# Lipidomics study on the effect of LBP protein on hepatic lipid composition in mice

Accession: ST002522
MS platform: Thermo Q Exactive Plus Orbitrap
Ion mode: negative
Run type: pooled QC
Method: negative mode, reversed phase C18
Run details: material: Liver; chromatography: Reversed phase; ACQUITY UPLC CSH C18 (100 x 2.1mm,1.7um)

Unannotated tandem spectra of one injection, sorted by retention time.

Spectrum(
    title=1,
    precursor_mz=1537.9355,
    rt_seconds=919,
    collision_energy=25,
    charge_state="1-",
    peak_list=[
    (1469.9454, 100),
    (279.2328, 91),
    (853.4327, 56),
    (415.2257, 30),
    (152.9951, 17),
    (301.2372, 15),
    (1207.7078, 8),
    (107.5396, 8),
    (631.8415, 7),
    (79.2256, 7)
]
)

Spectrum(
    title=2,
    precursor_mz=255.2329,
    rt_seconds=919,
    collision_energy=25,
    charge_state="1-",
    peak_list=[
    (255.2326, 100),
    (213.7885, 2)
]
)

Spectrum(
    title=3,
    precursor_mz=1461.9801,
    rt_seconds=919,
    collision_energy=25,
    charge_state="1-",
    peak_list=[
    (279.2337, 100),
    (152.9950, 35),
    (415.2254, 35),
    (78.9580, 29),
    (301.2095, 28),
    (280.2362, 23),
    (433.2352, 18),
    (695.4540, 15),
    (416.2335, 15),
    (709.4843, 15)
]
)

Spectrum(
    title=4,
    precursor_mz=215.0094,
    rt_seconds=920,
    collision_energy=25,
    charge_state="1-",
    peak_list=[
    (215.0093, 100),
    (215.1275, 1),
    (214.9596, 1),
    (215.0482, 1),
    (215.0573, 1)
]
)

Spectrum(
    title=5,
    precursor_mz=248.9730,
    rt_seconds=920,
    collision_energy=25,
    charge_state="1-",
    peak_list=[
    (248.9730, 100),
    (112.9845, 1)
]
)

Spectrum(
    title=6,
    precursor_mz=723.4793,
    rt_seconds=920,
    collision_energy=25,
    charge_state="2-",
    peak_list=[
    (279.2329, 100),
    (415.2257, 19),
    (280.2362, 9),
    (152.9951, 8),
    (723.4829, 3),
    (592.3645, 2),
    (301.2386, 2)
]
)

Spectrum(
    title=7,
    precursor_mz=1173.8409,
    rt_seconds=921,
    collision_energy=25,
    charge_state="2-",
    peak_list=[
    (279.2329, 100),
    (415.2261, 22),
    (280.2365, 15),
    (723.9807, 12),
    (723.4822, 7),
    (152.9949, 5),
    (416.2289, 4),
    (724.4808, 4),
    (1167.7211, 4),
    (592.3633, 4)
]
)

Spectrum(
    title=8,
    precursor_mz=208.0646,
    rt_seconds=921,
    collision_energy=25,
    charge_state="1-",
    peak_list=[
    (208.0644, 100),
    (164.1076, 3),
    (176.8593, 2),
    (79.9561, 1)
]
)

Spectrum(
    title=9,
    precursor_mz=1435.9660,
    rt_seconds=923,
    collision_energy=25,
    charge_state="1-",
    peak_list=[
    (279.2328, 100),
    (415.2262, 41),
    (267.2321, 38),
    (152.9950, 37),
    (1435.9569, 36),
    (683.4691, 28),
    (78.9579, 24),
    (695.4681, 23),
    (433.2365, 14),
    (403.2277, 10)
]
)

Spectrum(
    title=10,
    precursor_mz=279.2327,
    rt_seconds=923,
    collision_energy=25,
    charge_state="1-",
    peak_list=[
    (279.2328, 100),
    (279.1619, 6),
    (279.1294, 2),
    (279.2047, 1)
]
)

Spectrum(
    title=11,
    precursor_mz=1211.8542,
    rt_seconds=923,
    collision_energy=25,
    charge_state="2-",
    peak_list=[
    (279.2327, 100),
    (415.2250, 26),
    (280.2355, 17),
    (152.9947, 10),
    (305.2483, 9),
    (301.2307, 9),
    (736.9900, 7),
    (281.2490, 7),
    (723.9805, 7),
    (736.4943, 6)
]
)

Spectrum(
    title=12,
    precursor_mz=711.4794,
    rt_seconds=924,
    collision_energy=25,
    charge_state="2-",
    peak_list=[
    (279.2333, 100),
    (281.2482, 52),
    (253.2166, 46),
    (415.2237, 23),
    (152.9950, 15),
    (280.2371, 14),
    (389.2088, 13),
    (282.2533, 6),
    (105.1449, 6),
    (889.4012, 6)
]
)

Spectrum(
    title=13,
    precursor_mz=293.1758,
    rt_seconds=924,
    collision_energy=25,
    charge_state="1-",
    peak_list=[
    (236.1051, 100),
    (221.1544, 71),
    (293.1780, 56),
    (220.1463, 18),
    (193.1585, 15),
    (249.1860, 10),
    (236.0775, 3),
    (235.1344, 2),
    (237.1124, 2)
]
)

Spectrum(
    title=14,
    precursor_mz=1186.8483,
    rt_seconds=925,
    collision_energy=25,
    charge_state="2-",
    peak_list=[
    (279.2326, 100),
    (415.2268, 27),
    (281.2482, 27),
    (152.9951, 23),
    (280.2358, 19),
    (301.2125, 13),
    (253.2181, 10),
    (433.2366, 8),
    (711.9866, 6),
    (711.4755, 5)
]
)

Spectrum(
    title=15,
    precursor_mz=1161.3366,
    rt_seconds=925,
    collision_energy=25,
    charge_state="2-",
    peak_list=[
    (279.2332, 100),
    (280.2367, 24),
    (415.2249, 23),
    (281.2485, 23),
    (253.2182, 16),
    (416.2287, 11),
    (152.9947, 9),
    (711.4827, 9),
    (228.7544, 9),
    (724.4880, 9)
]
)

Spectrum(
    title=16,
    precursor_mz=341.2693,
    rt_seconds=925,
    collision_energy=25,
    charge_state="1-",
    peak_list=[
    (75.0076, 100),
    (301.2216, 65),
    (297.2428, 60),
    (239.0412, 46),
    (281.0877, 33),
    (283.2644, 28),
    (206.2148, 18),
    (176.1638, 16),
    (92.0148, 15)
]
)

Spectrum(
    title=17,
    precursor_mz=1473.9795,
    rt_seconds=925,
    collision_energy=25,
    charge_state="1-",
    peak_list=[
    (279.2329, 100),
    (415.2256, 41),
    (152.9950, 34),
    (1473.9773, 33),
    (78.9579, 20),
    (721.4816, 17),
    (695.4660, 17),
    (305.2486, 16),
    (433.2358, 14),
    (281.2481, 9)
]
)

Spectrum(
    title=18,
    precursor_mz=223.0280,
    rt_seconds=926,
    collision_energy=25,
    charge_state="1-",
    peak_list=[
    (223.0276, 100),
    (179.1071, 8),
    (179.0700, 5),
    (181.1217, 4)
]
)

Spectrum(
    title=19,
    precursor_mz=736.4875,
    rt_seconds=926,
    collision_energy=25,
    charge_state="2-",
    peak_list=[
    (279.2325, 100),
    (280.2358, 23),
    (305.2484, 21),
    (415.2255, 19),
    (281.2477, 12),
    (152.9951, 12),
    (303.2328, 9),
    (306.2500, 7),
    (416.2288, 7),
    (1125.2843, 6)
]
)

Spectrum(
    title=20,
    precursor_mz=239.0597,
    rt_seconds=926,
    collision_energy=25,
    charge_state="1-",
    peak_list=[
    (223.0281, 100),
    (195.1383, 10),
    (195.1738, 4),
    (230.2559, 3)
]
)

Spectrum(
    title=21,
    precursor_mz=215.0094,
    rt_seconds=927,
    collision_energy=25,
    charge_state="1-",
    peak_list=[
    (215.0093, 100),
    (215.1277, 1),
    (214.9599, 1)
]
)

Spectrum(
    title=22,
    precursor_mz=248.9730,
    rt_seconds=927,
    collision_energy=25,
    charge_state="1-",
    peak_list=[
    (248.9730, 100),
    (249.0340, 1),
    (248.9111, 1)
]
)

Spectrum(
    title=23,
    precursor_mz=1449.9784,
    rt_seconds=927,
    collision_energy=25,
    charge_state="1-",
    peak_list=[
    (279.2328, 100),
    (415.2256, 40),
    (152.9950, 33),
    (1449.9797, 24),
    (695.4663, 22),
    (697.4813, 21),
    (281.2483, 20),
    (78.9579, 19),
    (433.2362, 15),
    (417.2401, 5)
]
)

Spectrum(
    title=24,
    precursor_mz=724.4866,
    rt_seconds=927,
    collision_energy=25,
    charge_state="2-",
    peak_list=[
    (279.2328, 100),
    (281.2483, 37),
    (415.2255, 22),
    (280.2361, 14),
    (152.9949, 10),
    (724.4878, 5),
    (416.2294, 3),
    (282.2519, 3),
    (417.2419, 3)
]
)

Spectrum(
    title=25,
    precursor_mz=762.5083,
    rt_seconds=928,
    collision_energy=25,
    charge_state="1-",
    peak_list=[
    (327.2323, 100),
    (255.2327, 82),
    (762.5024, 59),
    (283.2417, 33),
    (301.2445, 15),
    (301.2058, 15),
    (452.2771, 14),
    (475.6520, 10),
    (723.3398, 10),
    (99.0895, 9)
]
)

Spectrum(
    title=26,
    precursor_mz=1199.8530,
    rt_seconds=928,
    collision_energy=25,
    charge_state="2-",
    peak_list=[
    (279.2328, 100),
    (281.2486, 39),
    (415.2252, 26),
    (280.2358, 19),
    (724.9894, 14),
    (724.4879, 13),
    (152.9951, 9),
    (282.2512, 7),
    (416.2275, 6),
    (593.3684, 5)
]
)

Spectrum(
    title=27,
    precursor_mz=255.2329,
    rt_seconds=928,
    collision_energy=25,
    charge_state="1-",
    peak_list=[
    (255.2327, 100),
    (196.8407, 3)
]
)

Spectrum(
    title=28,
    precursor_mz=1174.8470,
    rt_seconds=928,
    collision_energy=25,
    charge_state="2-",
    peak_list=[
    (279.2330, 100),
    (281.2486, 38),
    (415.2259, 23),
    (280.2361, 19),
    (724.9890, 15),
    (724.4885, 13),
    (152.9951, 9),
    (416.2287, 7),
    (282.2519, 7),
    (417.2399, 5)
]
)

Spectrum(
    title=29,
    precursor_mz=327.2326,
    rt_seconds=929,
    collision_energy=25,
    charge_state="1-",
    peak_list=[
    (327.2283, 100),
    (283.2422, 70),
    (301.1995, 34),
    (301.2381, 26),
    (75.0077, 23),
    (199.8907, 22)
]
)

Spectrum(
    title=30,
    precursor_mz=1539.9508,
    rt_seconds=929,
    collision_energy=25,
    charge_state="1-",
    peak_list=[
    (1471.9562, 100),
    (279.2316, 86),
    (301.2146, 35),
    (853.4437, 25),
    (281.2489, 17),
    (415.2256, 17),
    (152.9948, 16),
    (1016.1714, 15),
    (614.2658, 15),
    (382.5965, 14)
]
)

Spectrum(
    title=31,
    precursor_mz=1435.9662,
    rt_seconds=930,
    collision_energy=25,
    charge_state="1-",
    peak_list=[
    (279.2332, 100),
    (301.2257, 59),
    (415.2260, 53),
    (152.9948, 50),
    (267.2325, 39),
    (78.9576, 30),
    (280.2377, 28),
    (433.2360, 20),
    (696.4714, 19),
    (447.0768, 16)
]
)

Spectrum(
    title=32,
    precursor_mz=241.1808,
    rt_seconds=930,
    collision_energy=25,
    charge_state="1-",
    peak_list=[
    (241.1812, 100),
    (104.8618, 9),
    (103.9198, 9)
]
)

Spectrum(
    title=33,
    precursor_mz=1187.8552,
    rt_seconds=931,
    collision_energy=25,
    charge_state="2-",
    peak_list=[
    (279.2328, 100),
    (281.2484, 39),
    (415.2256, 25),
    (724.9890, 19),
    (280.2362, 18),
    (724.4871, 12),
    (152.9950, 10),
    (282.2522, 7),
    (416.2290, 5),
    (417.2407, 5)
]
)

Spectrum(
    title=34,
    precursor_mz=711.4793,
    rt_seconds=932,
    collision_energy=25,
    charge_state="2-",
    peak_list=[
    (279.2330, 100),
    (281.2484, 36),
    (253.2169, 33),
    (415.2255, 23),
    (280.2363, 14),
    (152.9961, 13),
    (389.2098, 9),
    (711.4798, 8),
    (255.2319, 6),
    (254.2208, 4)
]
)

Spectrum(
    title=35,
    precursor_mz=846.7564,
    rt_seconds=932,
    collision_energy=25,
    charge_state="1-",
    peak_list=[
    (301.2166, 100),
    (786.6556, 70),
    (279.2366, 61),
    (831.3135, 32),
    (668.1317, 30),
    (784.8931, 29)
]
)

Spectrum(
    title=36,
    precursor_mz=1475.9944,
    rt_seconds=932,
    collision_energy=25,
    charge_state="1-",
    peak_list=[
    (279.2329, 100),
    (415.2257, 41),
    (152.9950, 33),
    (1475.9935, 27),
    (723.4977, 21),
    (695.4662, 20),
    (78.9579, 18),
    (307.2643, 18),
    (433.2363, 15),
    (281.2483, 5)
]
)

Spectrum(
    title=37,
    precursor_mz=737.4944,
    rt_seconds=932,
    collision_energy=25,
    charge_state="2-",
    peak_list=[
    (279.2329, 100),
    (307.2643, 36),
    (415.2259, 23),
    (152.9950, 12),
    (280.2360, 10),
    (281.2488, 10),
    (305.2486, 9),
    (737.4955, 7),
    (301.2134, 5),
    (308.2681, 3)
]
)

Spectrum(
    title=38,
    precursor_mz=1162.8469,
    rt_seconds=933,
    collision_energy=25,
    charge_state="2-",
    peak_list=[
    (279.2329, 100),
    (281.2484, 33),
    (415.2274, 21),
    (280.2369, 20),
    (724.9888, 16),
    (301.2170, 12),
    (152.9952, 9),
    (416.2291, 7),
    (279.2666, 7),
    (724.4965, 6)
]
)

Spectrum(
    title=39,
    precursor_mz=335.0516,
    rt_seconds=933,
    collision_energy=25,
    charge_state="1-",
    peak_list=[
    (335.0513, 100),
    (265.0493, 78),
    (117.9953, 17),
    (127.1722, 14)
]
)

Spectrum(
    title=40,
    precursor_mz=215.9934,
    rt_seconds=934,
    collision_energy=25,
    peak_list=[
    (215.9933, 100),
    (144.0082, 2)
]
)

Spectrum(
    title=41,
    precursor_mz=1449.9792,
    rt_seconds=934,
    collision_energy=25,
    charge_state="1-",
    peak_list=[
    (279.2328, 100),
    (415.2256, 40),
    (152.9950, 33),
    (1449.9797, 24),
    (695.4663, 23),
    (697.4814, 23),
    (281.2483, 21),
    (78.9579, 20),
    (433.2360, 15),
    (417.2406, 6)
]
)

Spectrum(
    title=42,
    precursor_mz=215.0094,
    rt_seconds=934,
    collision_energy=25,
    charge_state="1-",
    peak_list=[
    (215.0094, 100),
    (215.1275, 1),
    (215.0582, 1),
    (215.0488, 1),
    (214.9608, 1)
]
)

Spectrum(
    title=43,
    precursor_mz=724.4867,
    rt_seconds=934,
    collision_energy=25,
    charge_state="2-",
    peak_list=[
    (279.2328, 100),
    (281.2484, 37),
    (415.2258, 22),
    (280.2362, 13),
    (152.9950, 10),
    (724.4872, 5),
    (282.2520, 4),
    (417.2398, 3),
    (416.2293, 3),
    (593.3737, 2)
]
)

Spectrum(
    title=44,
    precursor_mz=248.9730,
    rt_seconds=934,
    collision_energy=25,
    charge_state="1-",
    peak_list=[
    (248.9730, 100),
    (249.0345, 1),
    (248.9111, 1),
    (249.1489, 1)
]
)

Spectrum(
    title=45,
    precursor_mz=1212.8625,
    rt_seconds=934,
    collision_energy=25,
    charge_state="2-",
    peak_list=[
    (279.2329, 100),
    (281.2486, 33),
    (415.2260, 33),
    (280.2368, 30),
    (152.9942, 15),
    (307.2644, 10),
    (282.2519, 9),
    (724.9887, 8),
    (724.4868, 8),
    (737.4894, 7)
]
)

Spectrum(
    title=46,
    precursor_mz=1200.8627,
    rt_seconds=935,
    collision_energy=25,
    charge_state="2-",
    peak_list=[
    (279.2329, 100),
    (281.2484, 30),
    (415.2259, 25),
    (280.2362, 22),
    (307.2639, 17),
    (737.9995, 11),
    (737.4946, 10),
    (152.9946, 10),
    (724.9872, 8),
    (282.2525, 7)
]
)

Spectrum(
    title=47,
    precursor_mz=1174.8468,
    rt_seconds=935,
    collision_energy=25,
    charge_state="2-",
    peak_list=[
    (279.2329, 100),
    (281.2487, 35),
    (415.2260, 20),
    (280.2355, 19),
    (152.9948, 12),
    (724.4849, 10),
    (253.2173, 9),
    (724.9918, 8),
    (282.2523, 6),
    (416.2277, 5)
]
)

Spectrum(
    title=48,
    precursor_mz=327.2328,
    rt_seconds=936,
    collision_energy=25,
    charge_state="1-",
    peak_list=[
    (327.2294, 100),
    (283.2430, 68),
    (168.0439, 18),
    (112.1191, 18),
    (85.9497, 15)
]
)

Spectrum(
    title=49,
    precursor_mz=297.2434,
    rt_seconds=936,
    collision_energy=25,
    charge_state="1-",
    peak_list=[
    (297.2434, 100),
    (144.8940, 4)
]
)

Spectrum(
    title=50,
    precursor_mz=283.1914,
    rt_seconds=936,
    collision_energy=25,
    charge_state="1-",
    peak_list=[
    (283.1947, 100),
    (265.1819, 21),
    (168.0564, 11),
    (159.0718, 8)
]
)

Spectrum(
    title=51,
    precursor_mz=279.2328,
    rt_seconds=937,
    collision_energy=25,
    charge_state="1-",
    peak_list=[
    (279.2329, 100),
    (218.9969, 2)
]
)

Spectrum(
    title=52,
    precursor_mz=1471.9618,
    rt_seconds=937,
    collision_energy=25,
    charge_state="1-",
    peak_list=[
    (1471.9626, 100),
    (279.2330, 91),
    (855.4545, 29),
    (415.2259, 23),
    (853.4406, 23),
    (281.2489, 20),
    (152.9948, 18),
    (78.9580, 5),
    (280.2373, 5),
    (695.4651, 3)
]
)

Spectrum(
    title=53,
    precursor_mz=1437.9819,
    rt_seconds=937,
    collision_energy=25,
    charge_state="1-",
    peak_list=[
    (279.2328, 100),
    (152.9947, 64),
    (415.2259, 37),
    (267.2332, 35),
    (78.9581, 35),
    (281.2493, 27),
    (280.2360, 22),
    (697.4776, 20),
    (301.2009, 19),
    (301.2384, 18)
]
)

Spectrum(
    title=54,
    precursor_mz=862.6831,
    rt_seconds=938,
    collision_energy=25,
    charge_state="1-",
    peak_list=[
    (847.6626, 100),
    (862.6833, 100),
    (301.2208, 38),
    (248.1043, 31),
    (233.0808, 22),
    (832.6329, 15),
    (144.9057, 14),
    (201.8201, 13),
    (811.1654, 12),
    (262.8382, 11)
]
)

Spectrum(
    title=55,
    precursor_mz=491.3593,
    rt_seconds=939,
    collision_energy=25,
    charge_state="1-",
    peak_list=[
    (139.9352, 100),
    (100.0883, 93),
    (75.9198, 91),
    (344.1249, 86)
]
)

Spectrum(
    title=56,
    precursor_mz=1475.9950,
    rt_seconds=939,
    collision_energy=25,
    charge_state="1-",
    peak_list=[
    (279.2328, 100),
    (415.2256, 42),
    (152.9949, 36),
    (1475.9955, 29),
    (78.9579, 20),
    (695.4665, 18),
    (723.4973, 17),
    (307.2641, 16),
    (433.2360, 15),
    (305.2486, 9)
]
)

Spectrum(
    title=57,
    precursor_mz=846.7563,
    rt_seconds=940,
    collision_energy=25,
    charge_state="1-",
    peak_list=[
    (281.2484, 100),
    (301.2090, 17),
    (786.6541, 8),
    (724.2978, 4),
    (546.5071, 3)
]
)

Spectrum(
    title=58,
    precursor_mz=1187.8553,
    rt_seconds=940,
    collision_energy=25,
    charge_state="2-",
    peak_list=[
    (279.2327, 100),
    (281.2488, 35),
    (415.2246, 25),
    (280.2363, 20),
    (152.9947, 13),
    (724.9908, 13),
    (724.4849, 7),
    (307.2639, 7),
    (416.2296, 6),
    (417.2422, 5)
]
)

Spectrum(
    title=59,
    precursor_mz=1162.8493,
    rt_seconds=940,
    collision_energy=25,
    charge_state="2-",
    peak_list=[
    (279.2329, 100),
    (281.2485, 29),
    (415.2238, 20),
    (280.2353, 18),
    (724.9869, 14),
    (724.4840, 9),
    (301.2281, 8),
    (152.9953, 8),
    (416.2267, 5),
    (282.2532, 4)
]
)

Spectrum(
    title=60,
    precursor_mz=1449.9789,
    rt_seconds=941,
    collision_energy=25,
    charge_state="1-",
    peak_list=[
    (279.2328, 100),
    (415.2254, 40),
    (152.9949, 34),
    (1449.9792, 25),
    (695.4664, 23),
    (697.4811, 23),
    (78.9579, 22),
    (281.2482, 21),
    (433.2360, 15),
    (280.2359, 6)
]
)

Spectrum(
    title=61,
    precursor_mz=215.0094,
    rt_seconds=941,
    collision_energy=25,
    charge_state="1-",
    peak_list=[
    (215.0093, 100),
    (215.1277, 1),
    (214.9597, 1),
    (215.0480, 1),
    (215.0575, 1)
]
)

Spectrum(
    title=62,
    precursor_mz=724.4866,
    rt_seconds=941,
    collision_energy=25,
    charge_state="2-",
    peak_list=[
    (279.2328, 100),
    (281.2484, 37),
    (415.2253, 23),
    (280.2362, 16),
    (152.9949, 11),
    (724.4839, 5),
    (282.2519, 4),
    (417.2400, 4),
    (416.2289, 4)
]
)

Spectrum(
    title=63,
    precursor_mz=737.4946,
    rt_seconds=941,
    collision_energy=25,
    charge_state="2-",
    peak_list=[
    (279.2328, 100),
    (307.2643, 30),
    (415.2253, 22),
    (281.2487, 16),
    (305.2484, 13),
    (280.2361, 12),
    (152.9952, 11),
    (737.4899, 8),
    (301.2188, 5),
    (443.2555, 4)
]
)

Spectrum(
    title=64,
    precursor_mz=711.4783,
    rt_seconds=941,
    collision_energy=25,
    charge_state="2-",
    peak_list=[
    (279.2334, 100),
    (281.2486, 33),
    (253.2169, 26),
    (415.2251, 18),
    (280.2362, 18),
    (152.9960, 12),
    (783.7679, 9),
    (255.2322, 9),
    (301.2158, 8),
    (389.2076, 8)
]
)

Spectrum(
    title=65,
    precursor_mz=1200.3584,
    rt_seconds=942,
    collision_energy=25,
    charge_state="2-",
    peak_list=[
    (279.2326, 100),
    (281.2484, 33),
    (415.2257, 25),
    (280.2350, 22),
    (724.4911, 13),
    (152.9951, 12),
    (724.9874, 11),
    (307.2644, 6),
    (737.4992, 6),
    (305.2479, 5)
]
)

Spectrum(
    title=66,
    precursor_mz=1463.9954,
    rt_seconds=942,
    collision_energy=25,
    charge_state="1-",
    peak_list=[
    (279.2327, 100),
    (415.2257, 41),
    (152.9950, 28),
    (1464.0081, 27),
    (711.4956, 23),
    (295.2631, 19),
    (695.4661, 18),
    (78.9579, 17),
    (433.2371, 13),
    (229.1983, 8)
]
)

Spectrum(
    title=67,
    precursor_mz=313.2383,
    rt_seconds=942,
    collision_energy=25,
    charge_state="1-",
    peak_list=[
    (75.0076, 100),
    (313.2382, 69),
    (255.2322, 30),
    (301.2355, 25),
    (91.0209, 11),
    (269.2122, 7),
    (221.1111, 5),
    (82.0797, 5),
    (182.0098, 4),
    (253.7891, 4)
]
)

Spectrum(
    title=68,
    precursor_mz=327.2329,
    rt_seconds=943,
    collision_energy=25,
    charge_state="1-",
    peak_list=[
    (283.2425, 100),
    (75.0075, 36),
    (299.2611, 27),
    (288.0901, 25)
]
)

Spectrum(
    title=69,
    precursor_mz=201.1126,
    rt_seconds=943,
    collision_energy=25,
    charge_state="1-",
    peak_list=[
    (201.1124, 100),
    (139.1121, 24),
    (183.1025, 17),
    (157.0859, 10),
    (158.8919, 10),
    (139.0755, 8),
    (97.0287, 6),
    (112.9389, 5),
    (183.0655, 4),
    (99.0076, 4)
]
)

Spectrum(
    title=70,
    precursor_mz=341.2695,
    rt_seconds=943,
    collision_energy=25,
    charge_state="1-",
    peak_list=[
    (75.0075, 100),
    (301.2097, 66),
    (297.2438, 56),
    (283.2617, 33),
    (281.0883, 27),
    (341.2697, 23),
    (239.0407, 22),
    (294.1931, 18),
    (95.9407, 14),
    (197.2420, 12)
]
)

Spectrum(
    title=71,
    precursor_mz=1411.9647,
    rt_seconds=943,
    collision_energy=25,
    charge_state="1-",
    peak_list=[
    (279.2324, 100),
    (301.2330, 93),
    (281.2477, 71),
    (152.9954, 61),
    (1411.9581, 56),
    (241.2153, 48),
    (1264.1559, 38),
    (109.8561, 37),
    (815.2503, 37),
    (466.2478, 35)
]
)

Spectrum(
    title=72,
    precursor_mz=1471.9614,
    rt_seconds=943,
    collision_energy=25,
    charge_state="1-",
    peak_list=[
    (1471.9609, 100),
    (279.2328, 86),
    (415.2257, 24),
    (855.4564, 23),
    (853.4428, 20),
    (152.9948, 18),
    (281.2485, 18),
    (280.2363, 5),
    (78.9579, 5),
    (591.2122, 4)
]
)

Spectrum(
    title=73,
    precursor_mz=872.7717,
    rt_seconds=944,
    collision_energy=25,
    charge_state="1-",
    peak_list=[
    (279.2333, 100),
    (301.2291, 35),
    (651.2978, 14),
    (533.9894, 13)
]
)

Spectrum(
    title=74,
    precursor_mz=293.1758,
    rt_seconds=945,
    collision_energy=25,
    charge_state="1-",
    peak_list=[
    (236.1051, 100),
    (221.1542, 68),
    (293.1775, 59),
    (193.1593, 21),
    (220.1466, 16),
    (249.1853, 11),
    (236.0768, 3),
    (221.1290, 3)
]
)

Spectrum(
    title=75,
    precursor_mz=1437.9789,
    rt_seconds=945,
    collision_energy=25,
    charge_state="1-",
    peak_list=[
    (279.2331, 100),
    (1437.9695, 61),
    (152.9950, 49),
    (415.2255, 43),
    (301.2275, 40),
    (267.2327, 39),
    (78.9575, 31),
    (281.2493, 27),
    (697.4767, 24),
    (433.2373, 19)
]
)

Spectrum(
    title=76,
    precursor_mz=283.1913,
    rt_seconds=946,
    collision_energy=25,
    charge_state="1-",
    peak_list=[
    (283.1945, 100),
    (265.1813, 23),
    (264.1033, 9),
    (263.7082, 9),
    (221.1899, 8),
    (110.9433, 8),
    (222.9386, 8),
    (85.8923, 8),
    (147.9958, 7)
]
)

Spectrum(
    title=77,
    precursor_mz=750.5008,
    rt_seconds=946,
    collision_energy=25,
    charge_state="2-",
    peak_list=[
    (279.2323, 100),
    (704.6912, 60),
    (305.2475, 38),
    (303.2303, 36),
    (281.2492, 26),
    (307.2617, 25),
    (144.9047, 25),
    (78.6732, 24),
    (415.2286, 23),
    (152.9948, 20)
]
)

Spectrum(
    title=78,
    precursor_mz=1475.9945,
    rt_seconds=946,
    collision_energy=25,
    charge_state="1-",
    peak_list=[
    (279.2328, 100),
    (415.2258, 42),
    (152.9950, 38),
    (1475.9938, 36),
    (78.9579, 22),
    (695.4662, 16),
    (723.4991, 16),
    (433.2366, 14),
    (307.2639, 14),
    (281.2481, 13)
]
)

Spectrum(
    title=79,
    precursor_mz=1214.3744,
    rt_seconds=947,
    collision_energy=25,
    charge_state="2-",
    peak_list=[
    (279.2328, 100),
    (281.2484, 87),
    (415.2260, 33),
    (725.4975, 23),
    (280.2360, 18),
    (152.9953, 14),
    (301.2102, 14),
    (725.9946, 12),
    (282.2505, 11),
    (417.2396, 8)
]
)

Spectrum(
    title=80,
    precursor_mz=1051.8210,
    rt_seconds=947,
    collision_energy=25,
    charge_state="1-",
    peak_list=[
    (1051.8214, 100),
    (795.5751, 79),
    (255.2319, 55),
    (301.2346, 39),
    (375.3259, 33),
    (279.2312, 29),
    (301.1991, 19),
    (567.1075, 15),
    (471.3502, 15),
    (130.8999, 15)
]
)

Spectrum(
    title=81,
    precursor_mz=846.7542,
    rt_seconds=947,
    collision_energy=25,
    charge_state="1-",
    peak_list=[
    (301.2396, 100),
    (281.2476, 63),
    (786.6581, 52),
    (254.1410, 48),
    (110.9524, 45),
    (275.7314, 44)
]
)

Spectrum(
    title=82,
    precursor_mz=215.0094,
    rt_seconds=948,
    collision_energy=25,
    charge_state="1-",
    peak_list=[
    (215.0093, 100),
    (215.1275, 1),
    (214.9600, 1)
]
)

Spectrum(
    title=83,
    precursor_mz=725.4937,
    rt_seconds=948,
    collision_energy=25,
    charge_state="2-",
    peak_list=[
    (281.2484, 100),
    (279.2329, 87),
    (415.2253, 26),
    (280.2362, 17),
    (152.9950, 14),
    (282.2520, 14),
    (417.2416, 9),
    (725.4941, 7),
    (416.2289, 5),
    (1169.7365, 4)
]
)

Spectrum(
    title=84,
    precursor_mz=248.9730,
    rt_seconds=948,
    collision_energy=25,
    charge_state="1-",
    peak_list=[
    (248.9729, 100),
    (99.9246, 1)
]
)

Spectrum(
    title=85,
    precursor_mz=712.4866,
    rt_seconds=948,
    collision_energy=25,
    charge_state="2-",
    peak_list=[
    (279.2328, 100),
    (281.2487, 90),
    (255.2325, 30),
    (253.2167, 23),
    (415.2254, 22),
    (152.9952, 17),
    (280.2361, 13),
    (391.2240, 12),
    (282.2506, 11),
    (417.2393, 9)
]
)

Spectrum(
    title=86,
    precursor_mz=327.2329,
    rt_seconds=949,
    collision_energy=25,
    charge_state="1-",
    peak_list=[
    (327.2299, 100),
    (283.2431, 55),
    (301.2327, 48),
    (75.0077, 31),
    (255.2351, 18),
    (168.0597, 18),
    (123.9837, 15),
    (301.1944, 15),
    (129.8820, 15)
]
)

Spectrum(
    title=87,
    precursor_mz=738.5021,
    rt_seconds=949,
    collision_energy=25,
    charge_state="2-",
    peak_list=[
    (279.2328, 100),
    (281.2485, 56),
    (307.2644, 55),
    (415.2260, 27),
    (152.9952, 17),
    (280.2354, 17),
    (738.5040, 15),
    (303.2321, 13),
    (308.2663, 7),
    (416.2294, 5)
]
)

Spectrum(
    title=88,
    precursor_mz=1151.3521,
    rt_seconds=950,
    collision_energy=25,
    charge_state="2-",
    peak_list=[
    (279.2327, 100),
    (281.2482, 95),
    (415.2248, 26),
    (280.2361, 18),
    (725.4948, 14),
    (282.2516, 14),
    (725.9966, 12),
    (301.2101, 11),
    (152.9952, 11),
    (417.2401, 11)
]
)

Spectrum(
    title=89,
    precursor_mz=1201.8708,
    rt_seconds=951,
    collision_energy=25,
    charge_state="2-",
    peak_list=[
    (279.2328, 100),
    (281.2486, 86),
    (415.2248, 31),
    (280.2355, 20),
    (725.9959, 18),
    (282.2519, 16),
    (152.9947, 14),
    (725.4961, 13),
    (417.2415, 11),
    (307.2648, 11)
]
)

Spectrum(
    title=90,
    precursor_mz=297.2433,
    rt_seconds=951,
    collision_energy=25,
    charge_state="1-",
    peak_list=[
    (297.2430, 100),
    (297.2069, 8),
    (297.0459, 3),
    (297.2747, 2)
]
)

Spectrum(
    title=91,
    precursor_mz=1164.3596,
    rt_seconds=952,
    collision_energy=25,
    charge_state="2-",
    peak_list=[
    (279.2329, 100),
    (281.2485, 89),
    (415.2258, 29),
    (725.4931, 25),
    (280.2364, 18),
    (152.9951, 13),
    (725.9978, 13),
    (282.2520, 12),
    (417.2405, 11),
    (301.2287, 7)
]
)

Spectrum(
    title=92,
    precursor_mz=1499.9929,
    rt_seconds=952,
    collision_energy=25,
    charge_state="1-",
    peak_list=[
    (279.2333, 100),
    (1499.9951, 87),
    (415.2278, 30),
    (152.9951, 25),
    (281.2498, 24),
    (301.2087, 18),
    (433.2358, 14),
    (78.9578, 14),
    (881.4702, 13),
    (855.4587, 12)
]
)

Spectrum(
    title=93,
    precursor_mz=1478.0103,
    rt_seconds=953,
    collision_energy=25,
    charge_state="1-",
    peak_list=[
    (279.2329, 100),
    (415.2259, 44),
    (152.9951, 41),
    (1478.0094, 39),
    (78.9579, 25),
    (281.2484, 24),
    (723.4968, 23),
    (697.4819, 23),
    (307.2642, 20),
    (433.2359, 18)
]
)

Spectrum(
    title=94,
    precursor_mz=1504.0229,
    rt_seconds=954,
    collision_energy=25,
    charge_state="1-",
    peak_list=[
    (279.2331, 100),
    (152.9951, 62),
    (307.2638, 49),
    (415.2238, 48),
    (723.4949, 42),
    (1504.0095, 33),
    (301.2102, 31),
    (78.9580, 19),
    (433.2305, 16),
    (301.2458, 15)
]
)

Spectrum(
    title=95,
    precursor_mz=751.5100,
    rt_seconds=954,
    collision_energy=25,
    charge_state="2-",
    peak_list=[
    (279.2329, 100),
    (307.2637, 100),
    (308.2667, 38),
    (280.2358, 27),
    (415.2239, 24),
    (152.9953, 20),
    (301.2094, 18),
    (958.0192, 15),
    (83.6454, 15),
    (98.2773, 15)
]
)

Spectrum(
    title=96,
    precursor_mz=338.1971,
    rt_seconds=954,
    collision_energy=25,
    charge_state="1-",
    peak_list=[
    (89.6299, 100),
    (90.0361, 95),
    (87.6763, 80)
]
)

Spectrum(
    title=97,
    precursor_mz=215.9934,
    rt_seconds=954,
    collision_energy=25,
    peak_list=[
    (215.9930, 100),
    (144.0078, 2)
]
)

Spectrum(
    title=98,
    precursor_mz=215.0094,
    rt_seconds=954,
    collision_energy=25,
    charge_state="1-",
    peak_list=[
    (215.0093, 100),
    (215.1283, 1),
    (215.0590, 1),
    (214.9611, 1),
    (214.9703, 1),
    (215.0480, 1)
]
)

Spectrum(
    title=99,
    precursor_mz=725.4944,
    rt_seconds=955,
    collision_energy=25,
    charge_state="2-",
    peak_list=[
    (279.2327, 100),
    (281.2483, 95),
    (415.2256, 29),
    (280.2360, 17),
    (152.9949, 15),
    (282.2515, 12),
    (417.2408, 10),
    (725.4932, 9),
    (416.2295, 6),
    (283.2639, 4)
]
)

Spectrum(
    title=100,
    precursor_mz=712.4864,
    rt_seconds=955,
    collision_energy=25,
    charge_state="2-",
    peak_list=[
    (279.2327, 100),
    (281.2485, 81),
    (255.2328, 27),
    (415.2256, 21),
    (152.9949, 17),
    (253.2176, 17),
    (391.2270, 12),
    (280.2368, 12),
    (282.2521, 10),
    (712.4860, 7)
]
)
